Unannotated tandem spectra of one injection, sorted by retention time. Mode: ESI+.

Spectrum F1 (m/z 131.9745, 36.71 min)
62.930=1159,79.000=478,
88.005=3430,89.003=1053,
90.904=1490,97.010=9999,
98.008=3291,99.004=700,
100.014=255,106.015=2136,
107.013=918,108.914=283,
115.964=1662,116.972=519,
117.960=539,121.967=1936,
122.020=1383,126.925=371

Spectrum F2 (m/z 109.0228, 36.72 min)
55.001=383,67.055=1699,
67.936=9887,80.878=549,
81.070=737,85.946=462,
86.007=9999,95.012=3083

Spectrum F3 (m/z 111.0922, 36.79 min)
55.055=204,57.936=190,
65.944=116,67.946=121,
69.071=363,69.935=147,
75.916=146,78.995=581,
79.000=257,87.005=515,
88.005=5122,96.010=189,
97.010=9999,99.005=131,
106.015=1947,111.092=363

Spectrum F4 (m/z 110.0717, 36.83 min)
72.938=219,77.999=267,
87.005=9999,90.948=274,
96.010=3608,105.015=166,
110.072=226

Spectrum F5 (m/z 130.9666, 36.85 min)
67.892=164,71.930=233,
72.938=185,77.999=161,
79.000=168,87.005=4853,
88.005=4829,91.871=199,
96.010=1452,97.010=9999,
106.015=1312,107.951=279,
113.013=173,113.964=1626,
115.964=1726,116.973=252,
125.961=1144

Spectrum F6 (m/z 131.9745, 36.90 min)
62.930=778,86.097=230,
88.005=3466,89.003=1277,
90.904=1139,97.010=9999,
98.008=3078,100.014=271,
106.015=2428,107.013=1094,
108.914=182,115.964=1898,
116.972=392,117.960=558,
118.967=231,121.966=680,
122.020=438,126.925=310

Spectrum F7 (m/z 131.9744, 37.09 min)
62.930=1274,86.097=387,
88.005=3686,89.003=1435,
90.904=2505,97.010=9999,
98.008=2737,99.004=301,
100.014=480,106.015=2318,
107.013=892,108.914=312,
115.965=2193,116.972=517,
117.960=560,121.966=1771,
122.019=862,126.925=526

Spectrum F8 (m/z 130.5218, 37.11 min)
57.071=246,71.930=300,
72.082=297,72.938=303,
74.097=224,78.000=248,
84.045=251,85.007=301,
85.077=214,87.005=9999,
89.907=305,90.948=351,
96.010=3767,97.008=1105,
107.951=353,113.964=3693,
120.966=246,125.961=1055

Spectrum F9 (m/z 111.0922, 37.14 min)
55.055=152,64.006=120,
68.050=128,69.071=188,
70.063=130,70.066=760,
78.995=218,79.000=245,
84.081=149,87.005=463,
88.005=4345,94.066=150,
97.010=9999,106.015=1631,
111.092=3889

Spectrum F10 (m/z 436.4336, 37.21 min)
57.071=5146,61.011=779,
71.086=5034,75.027=989,
77.042=2956,79.022=2634,
81.001=799,85.102=2459,
91.058=2646,93.037=5117,
95.017=3969,96.996=998,
105.074=780,117.073=3239,
135.084=926,301.292=1233,
357.355=9999,436.431=1525

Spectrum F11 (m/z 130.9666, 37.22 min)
71.930=473,79.000=337,
87.005=3969,88.005=5034,
89.907=458,93.037=239,
96.010=1703,97.010=9999,
106.015=1431,107.951=702,
113.964=1401,115.964=1778,
116.972=336,125.961=1490

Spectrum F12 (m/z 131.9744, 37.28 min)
62.930=972,86.097=611,
88.005=4765,89.003=1442,
90.904=1944,97.010=9999,
98.008=3047,100.015=338,
100.025=376,106.015=1593,
107.013=768,108.914=430,
115.965=1930,116.972=579,
117.960=805,121.967=1648,
122.019=350,126.925=404

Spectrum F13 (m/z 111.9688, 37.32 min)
70.053=471,70.066=1003,
70.943=1821,88.953=1243,
89.003=5815,97.010=1538,
98.008=9999,106.963=1043,
107.013=2170

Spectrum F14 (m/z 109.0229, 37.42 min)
67.055=842,67.936=7841,
74.998=513,77.002=473,
81.071=821,84.004=452,
86.007=9999,95.012=3996,
106.964=355

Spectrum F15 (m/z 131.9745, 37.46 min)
62.930=1243,79.000=396,
88.005=4694,89.003=2131,
90.904=2358,97.010=9999,
98.008=3069,99.004=424,
100.025=539,106.015=1594,
107.013=485,108.914=568,
115.965=1839,116.972=605,
117.960=646,121.966=1709,
122.020=722,126.925=565

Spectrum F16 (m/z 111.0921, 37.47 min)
55.055=162,57.936=123,
69.071=251,69.934=150,
75.919=122,78.995=340,
79.000=187,87.005=129,
88.005=4279,97.010=9999,
106.015=1733,111.092=201

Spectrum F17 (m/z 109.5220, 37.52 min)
67.936=189,72.938=187,
77.999=336,86.007=312,
87.005=9999,90.948=236,
95.012=124,96.010=3786,
105.004=127,105.015=159

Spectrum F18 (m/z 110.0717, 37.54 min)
72.938=228,77.999=221,
87.005=9999,90.948=246,
93.005=125,96.010=3474,
105.015=122,110.072=145

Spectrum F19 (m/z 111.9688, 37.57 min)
70.943=1717,70.993=204,
75.940=189,79.998=300,
88.005=463,88.953=1828,
89.003=5087,97.010=1123,
98.008=9999,106.963=939,
107.001=302,107.013=1636

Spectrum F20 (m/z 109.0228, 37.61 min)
51.941=503,67.055=1462,
67.936=6108,67.996=429,
75.921=519,75.959=481,
77.002=561,81.071=1033,
82.895=447,86.007=9999,
95.012=3896

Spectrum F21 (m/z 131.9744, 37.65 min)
62.930=1140,79.000=263,
88.005=4653,89.003=1223,
90.904=1428,97.010=9999,
98.008=3015,99.004=295,
100.025=303,106.015=1351,
107.013=272,109.020=281,
115.964=2010,116.972=399,
117.960=513,121.966=1407,
122.019=801,126.925=377

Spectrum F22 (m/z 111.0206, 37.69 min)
55.055=112,57.936=132,
69.071=191,69.935=138,
70.066=234,78.995=306,
79.000=161,87.005=596,
88.005=4553,96.010=142,
97.010=9999,106.015=1456,
111.021=474

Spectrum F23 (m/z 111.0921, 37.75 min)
55.055=218,57.936=191,
68.050=177,69.071=393,
69.934=142,69.995=123,
70.066=460,78.995=238,
78.999=107,82.924=114,
87.005=206,88.005=4714,
94.066=162,97.010=9999,
106.015=1826,111.092=2634

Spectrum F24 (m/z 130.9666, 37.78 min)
71.930=361,78.000=334,
79.000=265,87.005=4450,
88.005=5034,88.077=201,
89.907=214,89.940=238,
90.948=301,96.010=1976,
97.010=9999,106.015=1527,
107.951=545,113.964=2208,
115.964=2264,116.972=382,
120.965=324,125.961=914

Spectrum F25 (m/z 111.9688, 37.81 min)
53.015=260,70.066=1039,
70.943=1194,72.879=231,
79.893=254,79.998=455,
83.867=266,84.057=408,
85.077=338,88.005=384,
88.953=1339,89.003=4970,
97.010=615,98.008=9999,
106.964=1070,107.013=1372

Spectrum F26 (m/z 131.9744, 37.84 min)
62.930=1196,79.000=292,
86.097=304,88.005=3420,
89.003=1152,90.904=1428,
97.010=9999,98.008=3051,
99.004=328,106.015=2293,
107.013=641,108.914=311,
115.964=2070,116.972=561,
117.960=526,121.967=1304,
122.019=763,126.925=452

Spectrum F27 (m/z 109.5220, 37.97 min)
67.936=127,69.046=173,
72.938=203,77.999=373,
86.007=335,87.005=9999,
90.948=283,95.012=164,
96.010=3794,105.004=111,
105.015=196

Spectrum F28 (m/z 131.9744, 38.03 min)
62.930=826,79.000=435,
88.005=4917,89.003=1490,
90.904=1244,97.010=9999,
98.008=2983,100.014=437,
100.025=262,106.015=1986,
107.013=626,108.914=277,
109.020=258,115.964=2077,
116.972=441,117.960=534,
121.967=873,122.020=641

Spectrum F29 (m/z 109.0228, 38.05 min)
67.055=1199,67.936=6205,
68.050=643,71.941=617,
86.007=9999,87.902=456,
95.012=3410

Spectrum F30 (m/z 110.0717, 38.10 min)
72.938=222,77.999=216,
87.005=9999,90.948=215,
94.013=104,96.010=3891,
105.015=167,110.072=312

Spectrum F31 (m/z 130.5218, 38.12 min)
60.068=151,71.930=212,
72.938=298,77.999=201,
82.003=176,84.045=189,
87.005=9999,89.941=199,
90.948=293,96.010=3791,
97.008=416,107.951=238,
113.964=4065,116.852=191,
125.961=942,126.972=313

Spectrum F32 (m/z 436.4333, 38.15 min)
57.071=3735,71.086=3454,
75.027=745,77.043=1625,
79.022=1965,85.102=2002,
91.058=1407,93.037=3276,
95.016=3022,96.996=745,
117.073=2632,135.084=1221,
249.867=609,254.143=619,
301.293=1693,357.354=9999,
413.419=760,436.431=1988

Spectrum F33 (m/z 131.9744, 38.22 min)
62.930=1327,79.000=475,
86.097=387,88.005=4543,
89.003=1290,90.904=1804,
97.010=9999,98.008=2673,
106.015=1444,107.013=411,
108.914=448,115.964=2141,
116.972=475,117.960=475,
118.035=228,121.966=1841,
122.020=363,126.925=345

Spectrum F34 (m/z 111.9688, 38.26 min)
55.055=232,65.997=238,
70.041=298,70.943=1238,
88.005=428,88.948=271,
88.953=1432,89.003=4399,
97.010=1255,98.008=9999,
99.032=234,106.015=375,
106.964=1024,107.013=2135,
111.969=299

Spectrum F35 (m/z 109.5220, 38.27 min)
67.936=227,72.938=273,
77.999=323,86.007=444,
87.005=9999,90.948=196,
95.012=192,96.010=3974,
105.015=191

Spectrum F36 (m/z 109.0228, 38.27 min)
56.922=550,67.055=1836,
67.936=4819,81.071=577,
82.066=466,86.007=9999,
95.012=4277

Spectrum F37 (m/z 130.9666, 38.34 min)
71.930=280,72.938=211,
75.919=166,87.005=4558,
88.005=3789,89.907=229,
96.010=1728,97.010=9999,
99.014=198,106.015=1490,
107.951=385,108.959=166,
113.964=1732,115.965=1766,
116.972=283,118.883=176,
125.961=1236

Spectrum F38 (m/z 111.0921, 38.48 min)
55.055=218,69.046=129,
69.071=595,70.066=292,
78.995=176,79.000=155,
87.005=205,88.005=5043,
97.010=9999,102.956=140,
103.010=114,106.015=1953,
111.092=2566

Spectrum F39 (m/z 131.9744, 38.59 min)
62.930=1484,86.097=390,
88.005=4890,89.003=1850,
90.904=1308,97.010=9999,
98.008=2946,99.004=431,
100.025=288,106.015=1662,
107.013=562,115.965=1985,
116.973=586,117.960=421,
118.968=239,121.966=1450,
122.020=970,126.924=223

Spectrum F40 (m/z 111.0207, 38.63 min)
55.055=557,69.071=2145,
78.995=244,79.000=243,
87.005=469,88.005=5063,
96.010=181,97.010=9999,
106.015=1655,111.021=527

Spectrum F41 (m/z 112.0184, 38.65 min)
59.931=239,69.071=381,
70.041=596,70.074=735,
70.943=1089,75.923=224,
79.997=360,88.004=282,
88.953=1175,89.003=4731,
97.010=729,98.008=9999,
106.963=1033,107.013=1963

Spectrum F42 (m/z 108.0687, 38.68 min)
53.017=420,59.065=455,
67.042=1098,85.007=2895,
94.013=1086,108.069=9999

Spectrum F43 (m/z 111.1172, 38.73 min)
55.055=682,57.936=151,
68.050=217,69.045=138,
69.071=3178,70.066=1001,
78.995=310,79.000=142,
83.061=147,84.081=191,
86.008=138,87.005=249,
88.005=5053,94.066=242,
96.010=215,97.010=9999,
98.961=147,106.015=1987

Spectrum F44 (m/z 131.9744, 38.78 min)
62.930=1399,86.097=279,
88.005=4860,89.003=1390,
90.904=2234,97.010=9999,
98.008=2658,100.015=452,
100.025=272,106.015=1539,
107.013=668,108.914=477,
115.964=2143,116.973=513,
117.960=558,121.967=1774,
122.020=515,126.924=340

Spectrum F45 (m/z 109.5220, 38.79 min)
67.055=113,67.936=174,
72.938=255,77.999=316,
85.007=196,86.007=374,
87.005=9999,90.948=283,
94.013=136,95.012=144,
96.010=4021,105.004=121,
105.015=190

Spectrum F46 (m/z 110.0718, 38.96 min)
68.050=121,69.046=250,
72.938=315,78.000=185,
85.008=189,87.005=9999,
90.948=194,96.010=3816,
105.015=161,110.072=1361

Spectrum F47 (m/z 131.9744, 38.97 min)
62.930=1401,72.081=270,
86.035=257,86.097=396,
88.005=4804,89.003=1379,
90.904=1405,97.010=9999,
98.008=3296,99.004=643,
106.015=1722,107.013=699,
109.020=298,115.964=2116,
116.972=496,117.960=521,
121.967=1572,122.019=968

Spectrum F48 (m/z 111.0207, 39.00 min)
55.055=173,57.936=173,
68.050=188,69.071=491,
69.935=132,70.066=696,
76.910=120,78.995=402,
79.000=209,83.061=208,
87.005=554,88.005=4978,
94.066=184,96.010=111,
97.010=9999,98.962=128,
106.015=1888,111.021=644

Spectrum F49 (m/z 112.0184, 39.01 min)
55.998=268,70.054=486,
70.066=507,70.943=511,
73.995=300,75.920=280,
85.077=302,88.005=338,
88.953=933,89.003=4314,
97.010=618,98.008=9999,
106.963=869,107.013=2001

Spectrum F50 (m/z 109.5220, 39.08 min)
67.055=101,67.936=204,
72.938=235,77.999=317,
85.007=153,86.007=486,
87.005=9999,90.949=221,
95.012=177,96.010=3701,
105.015=174

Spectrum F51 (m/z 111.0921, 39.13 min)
55.055=138,57.026=144,
68.050=323,69.071=362,
69.935=126,70.066=1224,
78.995=208,79.000=275,
83.062=112,84.081=128,
85.946=115,88.005=4179,
94.066=155,97.010=9999,
106.015=1564,111.092=7035

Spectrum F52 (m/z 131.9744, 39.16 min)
62.930=906,86.097=302,
88.005=5771,89.003=1416,
90.904=895,92.010=210,
97.010=9999,98.008=2959,
99.004=270,106.015=2003,
107.013=594,109.020=301,
115.965=2641,116.972=790,
117.960=731,121.966=1075,
122.020=711,126.924=301

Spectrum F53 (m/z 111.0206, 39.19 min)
55.055=175,57.936=188,
68.050=103,69.045=137,
69.071=381,70.066=301,
78.995=278,79.000=355,
87.005=418,88.005=4528,
96.010=288,97.010=9999,
106.015=1670,111.021=470

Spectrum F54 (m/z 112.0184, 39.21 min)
68.065=303,70.066=577,
70.943=1446,71.061=485,
71.941=319,88.953=1188,
89.003=5541,97.010=814,
98.008=9999,101.044=330,
106.963=697,107.013=2181

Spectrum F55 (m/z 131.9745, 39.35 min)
62.930=1182,79.000=351,
88.005=6811,89.003=1947,
90.904=898,92.012=360,
97.010=9999,98.008=3730,
100.025=358,106.015=2876,
107.013=1343,115.965=2527,
116.973=887,117.960=621,
118.968=444,121.967=1120,
122.020=735,126.925=444

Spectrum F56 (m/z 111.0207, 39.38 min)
55.055=115,68.050=222,
69.071=193,70.066=413,
78.995=241,79.000=301,
84.082=163,87.005=498,
88.005=4873,96.010=166,
97.010=9999,98.012=108,
106.015=1993,111.021=329

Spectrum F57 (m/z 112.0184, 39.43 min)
70.041=454,70.066=1119,
70.943=415,71.061=604,
82.938=356,85.077=759,
88.953=732,89.003=5532,
95.061=489,97.010=962,
98.008=9999,106.963=960,
107.013=2242

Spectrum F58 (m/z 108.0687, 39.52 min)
67.043=2151,68.050=744,
80.050=761,85.008=2496,
93.045=659,94.013=1610,
108.069=9999

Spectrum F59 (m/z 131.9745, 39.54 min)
62.930=946,72.082=385,
79.000=347,86.097=377,
88.005=4611,89.002=1337,
90.904=1029,97.010=9999,
98.008=2837,99.004=558,
100.014=431,106.015=2001,
107.013=713,115.964=2046,
116.973=539,117.960=385,
121.967=942,122.019=818

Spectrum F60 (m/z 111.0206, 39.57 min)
55.055=207,57.936=136,
68.050=229,69.071=313,
70.066=996,78.995=234,
79.000=144,81.945=110,
83.061=139,84.081=156,
87.005=358,88.005=5405,
94.066=314,96.010=139,
97.010=9999,98.012=111,
106.015=1869,111.021=470

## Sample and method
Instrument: Q Exactive
Study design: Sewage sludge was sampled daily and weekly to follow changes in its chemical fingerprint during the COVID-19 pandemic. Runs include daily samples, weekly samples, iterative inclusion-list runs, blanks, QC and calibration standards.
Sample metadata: run type: blank; method: iterative inclusion list acquisition
Study: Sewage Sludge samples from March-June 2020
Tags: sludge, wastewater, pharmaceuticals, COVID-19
